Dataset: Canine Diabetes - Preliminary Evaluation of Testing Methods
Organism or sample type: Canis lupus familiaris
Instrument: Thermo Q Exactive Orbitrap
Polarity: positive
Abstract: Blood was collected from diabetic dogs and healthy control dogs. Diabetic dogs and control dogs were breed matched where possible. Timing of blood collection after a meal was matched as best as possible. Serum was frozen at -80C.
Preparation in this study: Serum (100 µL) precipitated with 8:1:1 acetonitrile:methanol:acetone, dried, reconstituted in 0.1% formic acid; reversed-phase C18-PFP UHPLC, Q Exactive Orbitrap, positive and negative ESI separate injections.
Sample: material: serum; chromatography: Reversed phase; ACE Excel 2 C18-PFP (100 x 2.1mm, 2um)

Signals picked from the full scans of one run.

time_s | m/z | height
978 | 89.5066 | 4.1e5
978 | 91.0084 | 3.3e5
979 | 647.5107 | 2.8e5
979 | 89.5066 | 3.9e5
979 | 110.9896 | 3.1e5
980 | 111.5188 | 7.9e5
980 | 113.5181 | 4.2e5
980 | 111.0507 | 3.2e5
980 | 286.2282 | 3.0e5
980 | 81.5204 | 2.1e5
980 | 97.0760 | 3.8e5
980 | 423.2503 | 2.1e5
980 | 99.0552 | 4.1e5
980 | 81.0447 | 3.1e5
980 | 113.0705 | 6.5e5
980 | 103.0864 | 4.4e5
980 | 89.0081 | 3.7e5
980 | 128.1180 | 3.6e5
980 | 140.0816 | 2.9e5
980 | 126.1025 | 2.8e5
980 | 87.0916 | 2.8e5
982 | 89.5066 | 3.7e5
982 | 92.5031 | 3.3e5
982 | 91.0082 | 3.1e5
982 | 70.9910 | 2.0e5
982 | 81.5204 | 1.8e5
982 | 89.0080 | 3.7e5
982 | 87.0916 | 1.9e5
983 | 91.0082 | 3.2e5
983 | 74.0600 | 3.9e5
984 | 91.0081 | 3.3e5
984 | 89.0081 | 3.2e5
985 | 92.5031 | 3.0e5
985 | 419.7472 | 1.9e5
985 | 89.0081 | 3.2e5
986 | 110.0714 | 7.2e5
986 | 113.0705 | 5.8e5
986 | 128.1180 | 3.5e5
986 | 126.1025 | 2.5e5
986 | 140.0816 | 2.4e5
